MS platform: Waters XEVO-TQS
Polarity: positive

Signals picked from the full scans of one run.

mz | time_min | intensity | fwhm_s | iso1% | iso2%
540.012 | 7.53 | 9.7e7 | 12 | - | -
584.187 | 7.53 | 9.1e7 | 16 | - | -
539.948 | 7.53 | 7.7e7 | 12 | - | -
540.716 | 7.53 | 7.6e7 | 12 | - | -
584.699 | 7.53 | 7.3e7 | 12 | - | -
540.780 | 7.53 | 5.9e7 | 8 | - | -
583.931 | 7.53 | 5.5e7 | 12 | - | -
540.844 | 7.53 | 5.3e7 | 8 | - | -
584.827 | 7.53 | 4.6e7 | 10 | - | -
540.908 | 7.53 | 4.4e7 | 8 | - | -
540.972 | 7.53 | 4.2e7 | 8 | - | -
585.211 | 7.53 | 3.9e7 | 8 | - | -
496.412 | 7.56 | 9.7e7 | 14 | - | -
496.348 | 7.56 | 9.2e7 | 14 | - | -
496.220 | 7.56 | 9.1e7 | 14 | - | -
496.284 | 7.56 | 8.8e7 | 12 | - | -
496.156 | 7.56 | 8.4e7 | 14 | - | -
495.900 | 7.56 | 5.0e7 | 8 | - | -
539.884 | 7.56 | 4.4e7 | 10 | - | -
496.477 | 7.60 | 9.2e7 | 14 | - | -
496.092 | 7.60 | 8.5e7 | 12 | - | -
496.541 | 7.60 | 8.2e7 | 12 | - | -
496.028 | 7.60 | 8.2e7 | 12 | - | -
496.605 | 7.60 | 7.7e7 | 10 | - | -
496.669 | 7.60 | 6.6e7 | 10 | - | -
495.964 | 7.60 | 6.5e7 | 12 | - | -
730.344 | 7.60 | 5.8e7 | 8 | - | -
730.280 | 7.60 | 5.8e7 | 8 | - | -
730.408 | 7.60 | 5.8e7 | 8 | - | -
730.536 | 7.60 | 5.7e7 | 8 | - | -
730.472 | 7.60 | 5.5e7 | 8 | - | -
496.733 | 7.60 | 5.2e7 | 8 | - | -
730.600 | 7.60 | 5.1e7 | 8 | - | -
730.216 | 7.60 | 4.8e7 | 8 | - | -
730.152 | 7.60 | 4.4e7 | 8 | - | -
686.363 | 7.63 | 6.2e7 | 10 | - | -
686.427 | 7.63 | 6.1e7 | 10 | - | -
686.491 | 7.63 | 6.0e7 | 10 | - | -
686.555 | 7.63 | 6.0e7 | 10 | - | -
686.619 | 7.63 | 5.9e7 | 10 | - | -
686.299 | 7.63 | 5.9e7 | 10 | - | -
686.171 | 7.63 | 5.5e7 | 10 | - | -
686.683 | 7.63 | 5.3e7 | 8 | - | -
452.428 | 7.63 | 4.9e7 | 8 | - | -
686.235 | 7.63 | 4.8e7 | 10 | - | -
686.107 | 7.63 | 4.8e7 | 8 | - | -
452.300 | 7.63 | 4.7e7 | 8 | - | -
686.043 | 7.63 | 4.5e7 | 8 | - | -
686.747 | 7.63 | 4.3e7 | 8 | - | -
642.446 | 7.66 | 8.2e7 | 10 | - | -
642.510 | 7.66 | 7.7e7 | 12 | - | -
642.318 | 7.66 | 7.6e7 | 12 | - | -
642.254 | 7.66 | 7.2e7 | 12 | - | -
642.382 | 7.66 | 7.2e7 | 14 | - | -
642.574 | 7.66 | 7.2e7 | 10 | - | -
642.190 | 7.66 | 6.7e7 | 12 | - | -
642.126 | 7.66 | 6.7e7 | 10 | - | -
642.638 | 7.66 | 6.6e7 | 10 | - | -
642.702 | 7.66 | 6.0e7 | 10 | - | -
642.062 | 7.66 | 5.3e7 | 10 | - | -
642.766 | 7.66 | 5.1e7 | 10 | - | -
598.272 | 7.70 | 8.2e7 | 14 | - | -
598.400 | 7.70 | 8.2e7 | 12 | - | -
598.464 | 7.70 | 8.1e7 | 12 | - | -
598.528 | 7.70 | 8.0e7 | 14 | - | -
598.208 | 7.70 | 7.9e7 | 12 | - | -
598.336 | 7.70 | 7.8e7 | 12 | - | -
598.144 | 7.70 | 7.5e7 | 12 | - | -
598.592 | 7.70 | 7.3e7 | 12 | - | -
598.656 | 7.70 | 7.1e7 | 12 | - | -
598.080 | 7.70 | 6.6e7 | 12 | - | -
598.016 | 7.70 | 6.2e7 | 10 | - | -
598.720 | 7.70 | 6.1e7 | 10 | - | -
598.784 | 7.70 | 5.3e7 | 8 | - | -
597.952 | 7.70 | 4.5e7 | 8 | - | -
832.582 | 7.70 | 4.0e7 | 20 | - | -
832.646 | 7.70 | 3.6e7 | 8 | - | -
832.262 | 7.70 | 3.6e7 | 33 | - | -
554.225 | 7.73 | 7.6e7 | 12 | - | -
554.289 | 7.73 | 7.5e7 | 12 | - | -
554.481 | 7.73 | 7.2e7 | 12 | - | -
554.353 | 7.73 | 7.2e7 | 12 | - | -
554.161 | 7.73 | 7.0e7 | 12 | - | -
554.545 | 7.73 | 6.8e7 | 12 | - | -
554.417 | 7.73 | 6.6e7 | 12 | - | -
554.097 | 7.73 | 6.6e7 | 12 | - | -
554.609 | 7.73 | 6.2e7 | 12 | - | -
554.673 | 7.73 | 5.2e7 | 10 | - | -
553.969 | 7.73 | 5.0e7 | 8 | - | -
554.737 | 7.73 | 4.9e7 | 8 | - | -
832.326 | 7.73 | 4.0e7 | 18 | - | -
832.518 | 7.73 | 4.0e7 | 33 | - | -
554.033 | 7.77 | 5.5e7 | 12 | - | -
699.999 | 7.77 | 4.4e7 | 33 | - | -
744.685 | 7.77 | 4.3e7 | 18 | - | -
788.665 | 7.77 | 4.0e7 | 31 | - | -
788.729 | 7.77 | 3.8e7 | 10 | - | -
744.813 | 7.77 | 3.0e7 | 8 | - | -
510.370 | 7.80 | 5.8e7 | 10 | - | -
510.498 | 7.80 | 5.4e7 | 10 | - | -
510.306 | 7.80 | 5.4e7 | 10 | - | -
510.242 | 7.80 | 5.3e7 | 10 | - | -
700.640 | 7.80 | 5.1e7 | 33 | - | -
510.562 | 7.80 | 4.9e7 | 8 | - | -
510.177 | 7.80 | 4.9e7 | 10 | - | -
510.434 | 7.80 | 4.8e7 | 10 | - | -
510.113 | 7.80 | 4.3e7 | 10 | - | -
700.704 | 7.80 | 4.2e7 | 29 | - | -
510.049 | 7.80 | 4.0e7 | 10 | - | -
700.768 | 7.80 | 4.0e7 | 10 | - | -
510.626 | 7.80 | 3.9e7 | 8 | - | -
573.239 | 7.80 | 3.4e7 | 27 | - | -
744.044 | 7.80 | 3.2e7 | 29 | - | -
254.197 | 7.83 | 9.7e7 | 33 | - | -
254.389 | 7.83 | 4.2e7 | 22 | - | -
657.682 | 7.83 | 3.4e7 | 29 | - | -
700.832 | 7.83 | 3.3e7 | 14 | - | -
657.747 | 7.83 | 3.3e7 | 10 | - | -
423.425 | 7.83 | 3.3e7 | 27 | - | -
701.280 | 7.83 | 2.5e7 | 10 | - | -
701.024 | 7.87 | 2.8e7 | 8 | - | -
424.257 | 7.87 | 2.6e7 | 12 | - | -
612.420 | 7.90 | 5.5e7 | 24 | - | -
612.228 | 7.90 | 5.2e7 | 27 | - | -
612.484 | 7.90 | 5.2e7 | 22 | - | -
612.292 | 7.90 | 5.2e7 | 24 | - | -
612.548 | 7.90 | 4.9e7 | 18 | - | -
612.612 | 7.90 | 4.7e7 | 12 | - | -
612.164 | 7.90 | 4.6e7 | 18 | - | -
612.036 | 7.90 | 4.3e7 | 12 | - | -
612.100 | 7.90 | 4.3e7 | 20 | - | -
612.356 | 7.94 | 5.0e7 | 24 | - | -
253.492 | 7.97 | 7.4e7 | 33 | - | -
568.438 | 7.97 | 4.1e7 | 16 | - | -
568.310 | 7.97 | 4.0e7 | 16 | - | -
568.374 | 7.97 | 4.0e7 | 12 | - | -
568.118 | 7.97 | 3.9e7 | 16 | - | -
568.246 | 7.97 | 3.8e7 | 14 | - | -
568.182 | 7.97 | 3.8e7 | 12 | - | -
568.054 | 7.97 | 3.7e7 | 12 | - | -
569.590 | 7.97 | 2.9e7 | 12 | - | -
253.428 | 8.00 | 5.1e7 | 31 | - | -
717.349 | 8.00 | 2.7e7 | 16 | - | -
252.340 | 8.07 | 1.0e8 | 33 | - | -
253.684 | 8.07 | 1.0e8 | 33 | - | -
253.556 | 8.07 | 8.1e7 | 33 | - | -
254.261 | 8.07 | 7.9e7 | 33 | - | -
254.325 | 8.07 | 6.4e7 | 35 | - | -
572.087 | 8.07 | 3.1e7 | 18 | - | -
573.111 | 8.07 | 2.9e7 | 12 | - | -
251.443 | 8.11 | 9.6e7 | 33 | - | -
253.620 | 8.11 | 9.0e7 | 31 | - | -
252.404 | 8.11 | 5.8e7 | 29 | - | -
849.162 | 8.11 | 3.7e7 | 31 | - | -
571.639 | 8.11 | 3.5e7 | 24 | - | -
571.895 | 8.11 | 3.2e7 | 24 | - | -
717.220 | 8.11 | 3.1e7 | 18 | - | -
847.882 | 8.11 | 3.0e7 | 22 | - | -
571.959 | 8.11 | 3.0e7 | 24 | - | -
573.944 | 8.11 | 3.0e7 | 22 | - | -
279.297 | 8.14 | 4.4e7 | 31 | - | -
327.064 | 8.14 | 3.1e7 | 16 | - | -
572.023 | 8.14 | 3.0e7 | 8 | - | -
326.807 | 8.14 | 2.9e7 | 12 | - | -
543.149 | 8.14 | 2.8e7 | 14 | - | -
279.041 | 8.17 | 5.9e7 | 39 | - | -
279.169 | 8.17 | 5.8e7 | 35 | - | -
279.105 | 8.17 | 5.8e7 | 35 | - | -
278.785 | 8.17 | 5.6e7 | 31 | - | -
278.913 | 8.17 | 5.6e7 | 37 | - | -
278.977 | 8.17 | 5.6e7 | 45 | - | -
278.849 | 8.17 | 5.6e7 | 35 | - | -
278.721 | 8.17 | 5.3e7 | 31 | - | -
279.233 | 8.17 | 5.1e7 | 35 | - | -
278.657 | 8.17 | 5.0e7 | 31 | - | -
278.593 | 8.17 | 4.4e7 | 27 | - | -
171.720 | 8.17 | 4.4e7 | 22 | - | -
171.784 | 8.17 | 4.4e7 | 33 | - | -
171.848 | 8.17 | 4.3e7 | 33 | - | -
172.040 | 8.17 | 4.2e7 | 39 | - | -
849.546 | 8.17 | 3.9e7 | 41 | - | -
849.482 | 8.17 | 3.9e7 | 39 | - | -
849.290 | 8.17 | 3.7e7 | 63 | - | -
279.361 | 8.17 | 3.6e7 | 22 | - | -
849.610 | 8.17 | 3.5e7 | 35 | - | -
571.831 | 8.17 | 3.1e7 | 22 | - | -
760.817 | 8.17 | 3.0e7 | 27 | - | -
587.388 | 8.17 | 2.8e7 | 16 | - | -
172.168 | 8.21 | 4.4e7 | 31 | - | -
171.912 | 8.21 | 4.3e7 | 35 | - | -
171.976 | 8.21 | 4.2e7 | 24 | - | -
172.104 | 8.21 | 4.0e7 | 24 | - | -
849.418 | 8.21 | 3.8e7 | 37 | - | -
171.528 | 8.21 | 3.6e7 | 20 | - | -
171.592 | 8.21 | 3.6e7 | 22 | - | -
804.798 | 8.21 | 3.6e7 | 31 | - | -
761.329 | 8.21 | 3.5e7 | 27 | - | -
172.232 | 8.21 | 3.5e7 | 22 | - | -
655.826 | 8.21 | 3.5e7 | 33 | - | -
717.285 | 8.21 | 3.3e7 | 20 | - | -
849.098 | 8.21 | 3.2e7 | 24 | - | -
99.868 | 8.24 | 3.9e7 | 37 | - | -
654.481 | 8.24 | 3.9e7 | 35 | - | -
848.778 | 8.24 | 3.8e7 | 61 | - | -
655.378 | 8.24 | 3.6e7 | 35 | - | -
761.073 | 8.24 | 3.3e7 | 35 | - | -
804.926 | 8.24 | 3.3e7 | 10 | - | -
759.921 | 8.24 | 3.2e7 | 24 | - | -
362.471 | 8.28 | 1.0e8 | 128 | - | -
363.304 | 8.28 | 9.8e7 | 104 | - | -
363.368 | 8.28 | 7.0e7 | 94 | - | -
363.432 | 8.28 | 4.5e7 | 63 | - | -
358.310 | 8.28 | 4.1e7 | 39 | - | -
362.407 | 8.31 | 9.3e7 | 100 | - | -
363.496 | 8.31 | 3.8e7 | 49 | - | -
832.198 | 8.34 | 1.0e8 | 8 | - | -
469.010 | 8.34 | 7.5e7 | 12 | - | -
499.550 | 8.34 | 4.7e7 | 45 | - | -
499.614 | 8.34 | 3.8e7 | 27 | - | -
788.089 | 8.38 | 8.7e7 | 29 | - | -
521.638 | 8.38 | 4.1e7 | 47 | - | -
656.338 | 8.41 | 1.1e8 | 55 | - | -
656.210 | 8.41 | 1.0e8 | 55 | - | -
656.850 | 8.41 | 1.0e8 | 96 | - | -
656.786 | 8.41 | 1.0e8 | 96 | - | -
656.146 | 8.41 | 1.0e8 | 90 | - | -
536.235 | 8.41 | 9.9e7 | 12 | - | -
362.279 | 8.41 | 9.6e7 | 102 | - | -
536.299 | 8.41 | 9.4e7 | 12 | - | -
362.343 | 8.41 | 8.7e7 | 102 | - | -
656.082 | 8.41 | 8.5e7 | 90 | - | -
657.170 | 8.41 | 8.5e7 | 100 | - | -
657.298 | 8.41 | 7.7e7 | 90 | - | -
656.018 | 8.41 | 7.6e7 | 92 | - | -
657.234 | 8.41 | 7.5e7 | 94 | - | -
657.362 | 8.41 | 6.5e7 | 90 | - | -
655.954 | 8.41 | 6.4e7 | 96 | - | -
657.490 | 8.41 | 6.1e7 | 55 | - | -
657.426 | 8.41 | 6.0e7 | 94 | - | -
657.554 | 8.41 | 5.4e7 | 55 | - | -
657.618 | 8.41 | 5.3e7 | 51 | - | -
657.682 | 8.41 | 5.2e7 | 16 | - | -
655.890 | 8.41 | 4.8e7 | 57 | - | -
499.358 | 8.41 | 4.5e7 | 55 | - | -
521.125 | 8.41 | 3.9e7 | 35 | - | -
803.966 | 8.41 | 3.9e7 | 55 | - | -
654.545 | 8.45 | 4.9e7 | 69 | - | -
543.533 | 8.45 | 4.6e7 | 61 | - | -
499.230 | 8.45 | 4.0e7 | 39 | - | -
499.678 | 8.45 | 3.7e7 | 20 | - | -
805.374 | 8.45 | 3.7e7 | 55 | - | -
499.166 | 8.45 | 3.4e7 | 43 | - | -
543.661 | 8.48 | 3.9e7 | 45 | - | -
761.265 | 8.48 | 3.7e7 | 57 | - | -
776.118 | 8.48 | 3.3e7 | 12 | - | -
543.341 | 8.51 | 5.0e7 | 61 | - | -
805.182 | 8.51 | 3.9e7 | 59 | - | -
145.657 | 8.51 | 3.7e7 | 14 | - | -
521.061 | 8.51 | 3.7e7 | 33 | - | -
543.405 | 8.55 | 4.8e7 | 63 | - | -
499.486 | 8.55 | 4.4e7 | 61 | - | -
543.213 | 8.55 | 4.0e7 | 39 | - | -
145.721 | 8.55 | 3.9e7 | 20 | - | -
543.149 | 8.55 | 3.8e7 | 18 | - | -
805.118 | 8.55 | 3.8e7 | 49 | - | -
520.997 | 8.55 | 3.7e7 | 18 | - | -
804.798 | 8.55 | 3.6e7 | 14 | - | -
732.393 | 8.55 | 3.6e7 | 10 | - | -
521.830 | 8.55 | 3.3e7 | 18 | - | -
761.073 | 8.55 | 3.3e7 | 12 | - | -
521.253 | 8.58 | 4.5e7 | 61 | - | -
145.785 | 8.58 | 4.1e7 | 20 | - | -
145.913 | 8.58 | 4.0e7 | 20 | - | -
849.226 | 8.58 | 3.7e7 | 12 | - | -
732.329 | 8.58 | 3.6e7 | 10 | - | -
804.990 | 8.58 | 3.5e7 | 39 | - | -
543.789 | 8.58 | 3.5e7 | 31 | - | -
732.265 | 8.58 | 3.4e7 | 16 | - | -
732.521 | 8.58 | 3.4e7 | 10 | - | -
543.085 | 8.58 | 3.3e7 | 10 | - | -
99.932 | 8.62 | 4.5e7 | 47 | - | -
99.740 | 8.62 | 4.2e7 | 41 | - | -
69.384 | 8.62 | 3.7e7 | 8 | - | -
761.201 | 8.62 | 3.6e7 | 61 | - | -
587.516 | 8.62 | 3.3e7 | 12 | - | -
849.418 | 8.62 | 3.3e7 | 12 | - | -
99.804 | 8.65 | 4.3e7 | 43 | - | -
805.246 | 8.65 | 3.8e7 | 65 | - | -
654.481 | 8.65 | 3.8e7 | 12 | - | -
717.093 | 8.65 | 3.8e7 | 12 | - | -
573.944 | 8.72 | 6.4e7 | 18 | - | -
573.815 | 8.72 | 5.8e7 | 18 | - | -
551.536 | 8.75 | 5.5e7 | 61 | - | -
551.600 | 8.75 | 5.1e7 | 49 | - | -
543.469 | 8.75 | 4.9e7 | 100 | - | -
595.967 | 8.82 | 8.7e7 | 20 | - | -
551.920 | 8.82 | 8.3e7 | 22 | - | -
565.429 | 8.85 | 8.5e7 | 22 | - | -
565.301 | 8.85 | 8.5e7 | 35 | - | -
565.365 | 8.85 | 8.3e7 | 39 | - | -
565.557 | 8.85 | 7.9e7 | 35 | - | -
565.621 | 8.85 | 7.8e7 | 22 | - | -
565.493 | 8.85 | 7.8e7 | 41 | - | -
565.685 | 8.85 | 7.6e7 | 39 | - | -
565.749 | 8.85 | 7.5e7 | 18 | - | -
565.237 | 8.85 | 7.5e7 | 35 | - | -
565.173 | 8.85 | 6.6e7 | 27 | - | -
565.109 | 8.85 | 6.5e7 | 10 | - | -
565.813 | 8.85 | 5.9e7 | 29 | - | -
565.877 | 8.85 | 5.3e7 | 8 | - | -
788.473 | 8.89 | 4.5e7 | 27 | - | -
761.201 | 8.89 | 4.2e7 | 27 | - | -
776.374 | 8.89 | 4.0e7 | 22 | - | -
717.028 | 8.89 | 3.6e7 | 22 | - | -
655.058 | 8.92 | 8.4e7 | 102 | - | -
654.866 | 8.92 | 8.3e7 | 102 | - | -
654.610 | 8.92 | 7.2e7 | 98 | - | -
655.250 | 8.92 | 6.2e7 | 98 | - | -
543.341 | 8.92 | 5.1e7 | 27 | - | -
744.557 | 8.92 | 4.3e7 | 27 | - | -
253.812 | 8.92 | 4.2e7 | 29 | - | -
587.516 | 8.92 | 4.1e7 | 24 | - | -
254.068 | 8.92 | 4.0e7 | 29 | - | -
776.438 | 8.92 | 3.9e7 | 20 | - | -
655.826 | 8.92 | 3.8e7 | 18 | - | -
761.265 | 8.92 | 3.7e7 | 27 | - | -
99.676 | 8.96 | 4.7e7 | 16 | - | -
627.977 | 8.96 | 4.3e7 | 22 | - | -
788.281 | 8.96 | 4.3e7 | 27 | - | -
671.959 | 8.96 | 4.3e7 | 22 | - | -
805.182 | 8.96 | 4.2e7 | 27 | - | -
820.098 | 8.96 | 3.8e7 | 18 | - | -
499.230 | 8.96 | 3.7e7 | 24 | - | -
760.881 | 8.96 | 3.6e7 | 18 | - | -
513.571 | 8.96 | 3.4e7 | 18 | - | -
612.100 | 8.96 | 3.4e7 | 22 | - | -
253.620 | 8.96 | 3.4e7 | 24 | - | -
657.106 | 8.99 | 8.7e7 | 100 | - | -
100.188 | 8.99 | 5.5e7 | 33 | - | -
100.060 | 8.99 | 5.4e7 | 33 | - | -
700.255 | 8.99 | 5.0e7 | 31 | - | -
521.061 | 8.99 | 4.6e7 | 24 | - | -
744.429 | 8.99 | 4.6e7 | 27 | - | -
716.708 | 8.99 | 4.5e7 | 27 | - | -
715.940 | 8.99 | 4.4e7 | 22 | - | -
657.554 | 8.99 | 4.1e7 | 16 | - | -
116.199 | 8.99 | 4.1e7 | 14 | - | -
116.006 | 8.99 | 4.1e7 | 16 | - | -
776.310 | 8.99 | 4.0e7 | 16 | - | -
628.681 | 8.99 | 4.0e7 | 20 | - | -
744.172 | 8.99 | 4.0e7 | 27 | - | -
820.162 | 8.99 | 4.0e7 | 22 | - | -
805.374 | 8.99 | 3.9e7 | 27 | - | -
717.093 | 8.99 | 3.9e7 | 18 | - | -
788.217 | 8.99 | 3.8e7 | 27 | - | -
761.329 | 8.99 | 3.8e7 | 24 | - | -
716.900 | 8.99 | 3.6e7 | 14 | - | -
521.766 | 8.99 | 3.6e7 | 20 | - | -
656.978 | 9.02 | 8.9e7 | 102 | - | -
628.553 | 9.02 | 5.6e7 | 22 | - | -
521.510 | 9.02 | 5.5e7 | 100 | - | -
628.105 | 9.02 | 5.1e7 | 22 | - | -
628.041 | 9.02 | 5.1e7 | 22 | - | -
820.354 | 9.02 | 5.0e7 | 24 | - | -
521.574 | 9.02 | 4.9e7 | 92 | - | -
628.617 | 9.02 | 4.9e7 | 20 | - | -
521.253 | 9.02 | 4.6e7 | 22 | - | -
358.310 | 9.02 | 4.6e7 | 22 | - | -
655.890 | 9.02 | 4.6e7 | 22 | - | -
803.966 | 9.02 | 4.2e7 | 27 | - | -
832.454 | 9.02 | 4.1e7 | 24 | - | -
595.455 | 9.02 | 4.0e7 | 20 | - | -
776.246 | 9.02 | 4.0e7 | 18 | - | -
788.537 | 9.02 | 3.9e7 | 27 | - | -
776.182 | 9.02 | 3.9e7 | 18 | - | -
761.393 | 9.02 | 3.8e7 | 24 | - | -
832.326 | 9.02 | 3.8e7 | 22 | - | -
115.814 | 9.02 | 3.7e7 | 12 | - | -
115.942 | 9.02 | 3.6e7 | 16 | - | -
848.906 | 9.02 | 3.4e7 | 18 | - | -
656.914 | 9.06 | 8.7e7 | 104 | - | -
657.042 | 9.06 | 8.2e7 | 100 | - | -
521.445 | 9.06 | 6.1e7 | 94 | - | -
521.381 | 9.06 | 5.9e7 | 90 | - | -
69.384 | 9.06 | 5.9e7 | 20 | - | -
543.533 | 9.06 | 4.8e7 | 27 | - | -
804.734 | 9.06 | 4.7e7 | 27 | - | -
744.493 | 9.06 | 4.6e7 | 27 | - | -
499.550 | 9.06 | 4.2e7 | 22 | - | -
655.378 | 9.06 | 4.1e7 | 20 | - | -
551.280 | 9.06 | 4.0e7 | 16 | - | -
805.438 | 9.06 | 3.9e7 | 20 | - | -
543.213 | 9.06 | 3.8e7 | 24 | - | -
655.506 | 9.06 | 3.8e7 | 12 | - | -
716.772 | 9.06 | 3.7e7 | 18 | - | -
520.933 | 9.06 | 3.7e7 | 18 | - | -
573.175 | 9.06 | 3.6e7 | 14 | - | -
849.034 | 9.06 | 3.6e7 | 20 | - | -
716.836 | 9.06 | 3.6e7 | 16 | - | -
671.895 | 9.06 | 3.6e7 | 16 | - | -
